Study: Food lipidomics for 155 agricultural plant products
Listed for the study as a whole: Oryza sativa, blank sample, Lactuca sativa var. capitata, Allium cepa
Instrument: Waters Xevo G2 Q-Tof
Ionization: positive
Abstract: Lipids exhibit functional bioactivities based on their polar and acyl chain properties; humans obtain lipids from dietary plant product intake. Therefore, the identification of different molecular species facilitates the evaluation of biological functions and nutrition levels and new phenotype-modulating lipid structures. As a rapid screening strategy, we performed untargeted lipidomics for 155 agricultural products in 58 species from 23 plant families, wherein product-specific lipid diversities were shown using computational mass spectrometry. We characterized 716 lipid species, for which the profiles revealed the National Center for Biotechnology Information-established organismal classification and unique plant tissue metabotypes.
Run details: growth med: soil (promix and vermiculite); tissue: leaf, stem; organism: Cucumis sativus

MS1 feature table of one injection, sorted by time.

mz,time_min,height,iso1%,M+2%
1064.916,8.89,1.3e3,-,-
831.761,8.89,7.0e2,-,-
893.836,8.89,6.0e2,-,-
151.125,8.89,5.0e2,-,-
1025.900,8.89,4.0e2,-,-
698.679,8.90,1.2e3,-,-
704.631,8.90,7.4e2,-,-
792.761,8.90,6.9e2,-,-
714.492,8.90,5.5e2,-,-
167.035,8.90,4.8e2,-,-
804.761,8.90,3.8e2,-,-
895.542,8.90,5.4e2,-,-
904.830,8.90,4.1e2,54,-
1216.379,8.90,4.1e2,94,108
880.608,8.90,3.9e2,-,-
998.957,8.91,1.3e3,-,-
832.772,8.91,1.3e3,-,-
1049.905,8.91,4.1e2,-,-
671.449,8.91,3.9e2,-,-
757.549,8.91,3.7e2,-,-
832.786,8.91,1.3e3,-,-
392.290,8.91,5.8e2,-,-
713.497,8.91,4.6e2,-,-
547.520,8.91,3.5e2,-,-
792.747,8.92,1.2e3,-,-
699.693,8.92,5.2e2,-,-
920.861,8.92,3.8e2,-,-
169.136,8.93,1.2e3,-,-
894.546,8.93,7.2e2,-,-
917.820,8.93,6.4e2,-,-
795.705,8.93,5.6e2,-,-
1006.822,8.93,4.5e2,-,-
878.807,8.93,1.5e3,-,-
919.831,8.93,6.4e2,-,-
188.958,8.94,1.1e3,-,-
128.105,8.94,9.2e2,-,-
151.121,8.94,7.4e2,-,-
838.787,8.94,1.4e3,-,-
833.781,8.94,8.2e2,-,-
892.533,8.94,5.2e2,-,-
190.959,8.94,1.3e3,-,-
710.470,8.94,1.1e3,-,-
839.803,8.94,1.1e3,-,-
893.551,8.94,9.1e2,-,-
199.171,8.94,4.4e2,-,-
864.800,8.94,4.4e2,70,-
824.777,8.94,3.6e2,-,-
712.492,8.95,1.1e3,-,-
880.805,8.95,3.9e2,-,-
780.545,8.95,3.9e2,-,-
756.553,8.95,1.1e3,-,-
129.104,8.95,5.8e2,-,-
792.563,8.95,5.8e2,-,-
427.369,8.95,3.7e2,-,-
918.832,8.96,1.1e3,-,-
142.125,8.96,4.8e2,-,-
852.808,8.96,4.3e2,-,-
722.984,8.96,3.5e2,-,-
169.134,8.96,1.7e3,-,-
147.932,8.96,1.0e3,-,-
693.443,8.96,4.9e2,-,-
796.715,8.96,4.3e2,-,-
672.455,8.96,3.8e2,-,-
183.150,8.97,8.5e2,-,-
918.868,8.97,5.1e2,-,-
780.564,8.97,4.2e2,-,-
158.157,8.97,3.6e2,-,-
878.797,8.97,1.2e3,-,-
114.094,8.97,5.9e2,-,-
279.163,8.97,5.9e2,-,-
943.816,8.97,4.5e2,-,-
671.459,8.97,3.7e2,-,-
892.555,8.97,3.6e2,-,-
1000.984,8.98,5.0e2,-,-
693.632,8.98,1.5e3,-,-
904.825,8.98,1.1e3,-,-
689.491,8.98,7.4e2,-,-
872.609,8.98,4.3e2,-,-
810.797,8.98,4.1e2,-,-
998.959,8.99,1.6e3,85,30
693.642,8.99,1.4e3,-,-
690.504,8.99,1.1e3,-,-
756.540,8.99,1.0e3,-,-
889.543,8.99,9.4e2,-,-
397.388,8.99,5.7e2,-,-
879.814,8.99,5.1e2,-,-
778.539,8.99,5.1e2,-,-
759.687,8.99,3.8e2,-,-
838.777,9.00,1.4e3,66,-
734.677,9.00,7.6e2,-,-
710.476,9.00,6.9e2,-,-
894.550,9.00,6.5e2,-,-
905.828,9.00,6.4e2,-,-
758.570,9.00,5.2e2,-,-
873.571,9.00,5.1e2,-,-
199.175,9.00,4.9e2,-,-
990.823,9.00,4.6e2,-,-
893.534,9.00,1.1e3,-,-
993.860,9.00,6.5e2,-,-
796.710,9.00,3.5e2,-,-
890.048,9.01,1.3e3,-,-
713.505,9.01,4.7e2,-,-
716.526,9.01,4.4e2,-,-
892.517,9.01,3.5e2,-,-
780.553,9.01,3.4e2,-,-
675.608,9.01,1.1e3,-,-
706.653,9.01,7.3e2,-,-
917.825,9.01,5.6e2,-,-
758.543,9.01,3.6e2,-,-
838.794,9.02,1.7e3,-,-
839.779,9.02,6.0e2,-,-
423.401,9.02,1.8e3,-,-
675.601,9.02,8.2e2,-,-
562.536,9.02,7.2e2,-,-
880.822,9.02,7.0e2,-,-
327.299,9.02,4.8e2,-,-
879.792,9.02,4.0e2,-,-
811.782,9.02,3.9e2,-,-
872.570,9.03,1.2e3,-,-
710.468,9.03,7.2e2,-,-
720.651,9.03,7.0e2,-,-
995.864,9.03,4.9e2,-,-
691.499,9.03,4.7e2,-,-
279.158,9.03,4.3e2,-,-
688.491,9.03,1.6e3,-,-
889.534,9.03,8.5e2,-,-
818.765,9.03,7.6e2,-,-
891.036,9.03,5.2e2,-,-
395.369,9.03,4.4e2,-,-
219.207,9.03,4.3e2,-,-
1000.975,9.04,3.9e2,-,-
410.386,9.04,3.5e2,-,-
999.955,9.04,1.2e3,-,-
881.614,9.04,8.6e2,-,-
978.855,9.04,8.0e2,-,-
301.216,9.04,5.0e2,-,-
866.819,9.04,4.8e2,-,-
890.564,9.04,4.6e2,-,-
810.806,9.04,4.3e2,-,-
954.865,9.04,4.1e2,-,-
860.777,9.05,5.8e2,-,-
327.306,9.05,4.0e2,-,-
151.121,9.05,3.6e2,-,-
862.788,9.05,3.5e2,-,-
207.160,9.06,6.8e2,-,-
795.701,9.07,8.8e2,-,-
689.502,9.07,7.4e2,-,-
358.372,9.07,6.4e2,-,-
463.424,9.07,4.7e2,-,-
982.912,9.07,4.5e2,-,-
688.483,9.08,1.7e3,-,-
864.793,9.08,9.6e2,-,-
999.969,9.08,9.5e2,-,-
167.040,9.08,4.6e2,-,-
358.367,9.08,1.1e3,-,-
713.493,9.08,8.2e2,-,-
1033.814,9.08,8.1e2,-,-
1063.909,9.08,7.5e2,107,91
714.512,9.08,6.3e2,-,-
156.139,9.08,5.7e2,-,-
636.667,9.08,5.3e2,-,-
199.172,9.08,5.0e2,-,-
1065.950,9.08,3.9e2,-,-
285.256,9.08,3.8e2,-,-
190.958,9.09,7.1e2,-,-
895.540,9.09,4.5e2,-,-
715.425,9.09,4.0e2,-,-
907.510,9.09,3.9e2,-,-
873.583,9.09,3.8e2,-,-
205.194,9.09,3.6e2,-,-
169.135,9.09,1.7e3,-,-
147.927,9.09,6.4e2,-,-
142.125,9.09,6.2e2,-,-
879.609,9.09,5.5e2,-,-
882.616,9.09,5.2e2,-,-
865.801,9.09,4.9e2,-,-
795.715,9.09,4.7e2,-,-
427.385,9.09,3.9e2,-,-
904.822,9.09,3.9e2,-,-
716.516,9.09,3.5e2,-,-
819.764,9.09,8.0e2,-,-
423.396,9.09,6.3e2,-,-
693.440,9.09,5.8e2,-,-
695.465,9.09,5.4e2,-,-
796.684,9.09,4.9e2,-,-
820.790,9.09,3.6e2,-,-
707.654,9.09,3.5e2,-,-
1064.930,9.10,1.3e3,-,-
852.801,9.10,6.1e2,-,-
1048.919,9.10,4.6e2,-,-
988.856,9.10,4.5e2,-,-
1008.932,9.10,4.1e2,-,-
987.865,9.10,3.5e2,-,-
712.484,9.10,1.4e3,-,-
170.131,9.10,1.3e3,-,-
149.933,9.10,1.1e3,-,-
710.479,9.10,8.2e2,-,-
155.119,9.10,8.2e2,-,-
994.869,9.10,5.7e2,-,-
151.125,9.10,5.5e2,-,-
944.852,9.10,5.2e2,-,-
1051.913,9.10,4.3e2,-,-
940.824,9.10,4.2e2,-,-
832.782,9.11,1.3e3,-,-
338.335,9.11,6.0e2,-,-
410.386,9.11,4.6e2,-,-
167.034,9.11,4.3e2,-,-
251.181,9.11,3.9e2,-,-
139.124,9.11,6.2e2,-,-
1048.896,9.11,6.2e2,-,-
779.746,9.11,6.2e2,36,-
199.168,9.11,4.4e2,-,-
999.920,9.12,7.2e2,-,-
1024.887,9.12,6.8e2,-,-
706.655,9.12,6.7e2,-,-
691.517,9.12,5.0e2,-,-
904.798,9.12,4.6e2,-,-
929.838,9.12,4.1e2,-,-
411.394,9.12,4.0e2,-,-
766.643,9.12,3.5e2,-,-
778.735,9.13,7.3e2,-,-
671.461,9.13,4.2e2,-,-
944.861,9.13,8.1e2,46,-
129.105,9.13,5.7e2,-,-
865.786,9.13,5.0e2,-,-
894.524,9.13,4.7e2,-,-
876.788,9.13,3.6e2,-,-
149.025,9.13,1.0e3,-,-
756.550,9.13,7.3e2,-,-
712.495,9.13,6.7e2,-,-
1049.889,9.13,4.7e2,-,-
987.846,9.13,3.6e2,-,-
198.159,9.14,3.9e2,-,-
1063.926,9.14,5.8e2,-,-
1004.849,9.14,4.1e2,-,-
128.109,9.15,1.1e3,-,-
895.542,9.15,3.9e2,-,-
128.103,9.15,1.0e3,-,-
171.152,9.15,6.6e2,-,-
279.163,9.15,3.8e2,-,-
688.495,9.16,1.2e3,-,-
125.109,9.16,6.0e2,-,-
943.828,9.16,4.4e2,-,-
1352.362,9.16,1.3e3,-,-
301.219,9.16,4.5e2,-,-
714.698,9.16,3.6e2,-,-
979.857,9.17,5.7e2,-,-
167.030,9.17,5.4e2,-,-
1005.856,9.17,4.1e2,-,-
873.565,9.17,4.0e2,-,-
828.785,9.17,6.5e2,-,-
757.549,9.17,3.6e2,-,-
1350.371,9.17,1.4e3,-,-
780.554,9.17,5.1e2,-,-
712.490,9.18,8.4e2,-,-
690.511,9.18,8.1e2,-,-
712.694,9.18,6.4e2,-,-
338.342,9.18,4.3e2,-,-
710.465,9.18,7.4e2,-,-
537.440,9.19,1.2e3,-,-
928.826,9.19,9.9e2,-,-
980.910,9.19,8.9e2,-,-
693.439,9.19,5.1e2,-,-
1355.387,9.19,4.4e2,-,-
1351.368,9.19,1.5e3,131,83
149.026,9.19,8.3e2,-,-
852.788,9.19,4.3e2,-,-
151.128,9.19,3.5e2,-,-
1019.891,9.20,6.2e2,-,-
870.819,9.20,4.1e2,-,-
828.776,9.20,1.1e3,43,-
980.871,9.20,1.1e3,21,-
188.958,9.21,8.3e2,-,-
111.093,9.21,8.1e2,-,-
829.795,9.21,7.9e2,-,-
712.473,9.21,5.6e2,-,-
409.389,9.21,5.3e2,-,-
1005.839,9.21,4.7e2,-,-
1048.926,9.21,4.0e2,69,-
167.035,9.21,3.7e2,-,-
834.751,9.21,3.5e2,-,-
690.520,9.21,6.0e2,-,-
1020.901,9.22,9.0e2,-,-
848.751,9.22,4.5e2,-,-
1021.934,9.22,6.2e2,-,-
756.543,9.22,6.2e2,65,-
158.155,9.22,5.8e2,-,-
155.122,9.22,4.8e2,-,-
575.498,9.23,4.8e2,-,-
1355.407,9.23,3.8e2,-,-
188.961,9.24,8.4e2,-,-
1108.931,9.24,8.1e2,-,-
710.479,9.24,7.7e2,-,-
392.285,9.25,5.5e2,-,-
1084.724,9.26,9.8e2,-,-
1063.872,9.26,7.2e2,-,-
692.640,9.26,4.1e2,-,-
966.850,9.26,3.7e2,-,-
894.835,9.26,3.5e2,-,-
1081.708,9.27,1.2e3,70,-
1006.841,9.27,8.1e2,-,-
1109.933,9.27,5.7e2,-,-
1071.902,9.27,3.7e2,-,-
717.441,9.27,3.5e2,-,-
852.811,9.28,1.1e3,-,-
998.797,9.28,9.4e2,-,-
853.800,9.28,6.6e2,-,-
711.484,9.28,4.3e2,-,-
996.862,9.29,6.9e2,-,-
1062.877,9.29,6.5e2,-,-
1006.857,9.29,6.2e2,-,-
1071.870,9.29,5.0e2,-,-
829.696,9.29,4.1e2,-,-
1023.863,9.29,3.4e2,-,-
149.937,9.30,4.6e2,-,-
137.108,9.30,4.1e2,-,-
830.716,9.31,1.7e3,-,-
1083.712,9.31,1.3e3,-,-
139.124,9.31,3.5e2,-,-
714.500,9.32,1.1e3,-,-
920.832,9.32,4.7e2,-,-
778.528,9.32,4.5e2,-,-
692.634,9.32,4.3e2,-,-
1085.901,9.32,3.7e2,-,-
536.433,9.33,1.6e3,-,-
954.843,9.33,1.0e3,74,-
1050.908,9.33,6.8e2,44,-
890.038,9.33,5.7e2,110,-
996.905,9.33,4.3e2,-,-
879.812,9.34,1.2e3,-,-
713.485,9.34,7.4e2,-,-
693.451,9.34,4.7e2,-,-
689.504,9.34,3.9e2,-,-
690.499,9.35,1.2e3,54,-
171.148,9.35,5.8e2,-,-
711.470,9.35,5.5e2,-,-
573.494,9.35,4.6e2,-,-
890.784,9.35,3.9e2,47,-
893.539,9.36,9.7e2,-,-
251.188,9.36,4.2e2,-,-
199.173,9.36,3.7e2,-,-
712.485,9.37,1.4e3,-,-
149.023,9.37,1.1e3,-,-
907.526,9.37,7.1e2,-,-
908.527,9.37,6.8e2,-,-
723.486,9.37,4.7e2,45,-
279.160,9.37,3.6e2,-,-
904.805,9.38,6.4e2,-,-
693.437,9.38,4.7e2,-,-
866.818,9.38,3.7e2,-,-
916.820,9.38,3.5e2,-,-
188.958,9.39,1.2e3,-,-
149.026,9.39,8.6e2,-,-
183.146,9.39,7.1e2,-,-
757.551,9.39,5.7e2,-,-
1035.872,9.39,5.6e2,-,-
129.103,9.39,5.1e2,-,-
894.537,9.39,1.2e3,-,-
713.508,9.39,5.5e2,-,-
671.484,9.39,3.9e2,-,-
190.955,9.40,9.8e2,-,-
714.506,9.40,8.7e2,-,-
820.769,9.40,7.3e2,-,-
832.702,9.40,5.8e2,-,-
758.561,9.40,5.7e2,-,-
713.496,9.40,3.9e2,-,-
710.478,9.40,1.1e3,48,-
139.123,9.40,6.7e2,-,-
860.812,9.40,6.3e2,-,-
151.122,9.40,5.0e2,-,-
694.655,9.40,4.3e2,-,-
545.512,9.40,1.7e3,30,-
784.574,9.40,4.3e2,-,-
1033.880,9.41,7.6e2,-,-
715.505,9.41,7.1e2,-,-
392.291,9.41,4.1e2,-,-
199.170,9.41,3.6e2,-,-
712.499,9.41,7.8e2,-,-
156.141,9.41,4.4e2,-,-
904.830,9.42,1.5e3,-,-
690.505,9.42,1.2e3,-,-
125.109,9.42,6.4e2,-,-
129.100,9.42,5.2e2,-,-
147.933,9.42,1.3e3,-,-
188.961,9.42,8.8e2,-,-
859.797,9.42,8.3e2,-,-
410.384,9.42,7.1e2,-,-
778.538,9.42,4.6e2,-,-
158.151,9.42,3.6e2,-,-
878.799,9.43,6.3e2,-,-
723.488,9.43,3.7e2,-,-
905.829,9.43,1.7e3,37,-
171.149,9.43,5.8e2,-,-
301.215,9.43,5.4e2,-,-
821.773,9.43,5.3e2,-,-
846.819,9.43,4.2e2,-,-
758.569,9.44,5.2e2,-,-
199.166,9.44,4.5e2,-,-
692.505,9.44,4.4e2,-,-
170.130,9.44,1.4e3,-,-
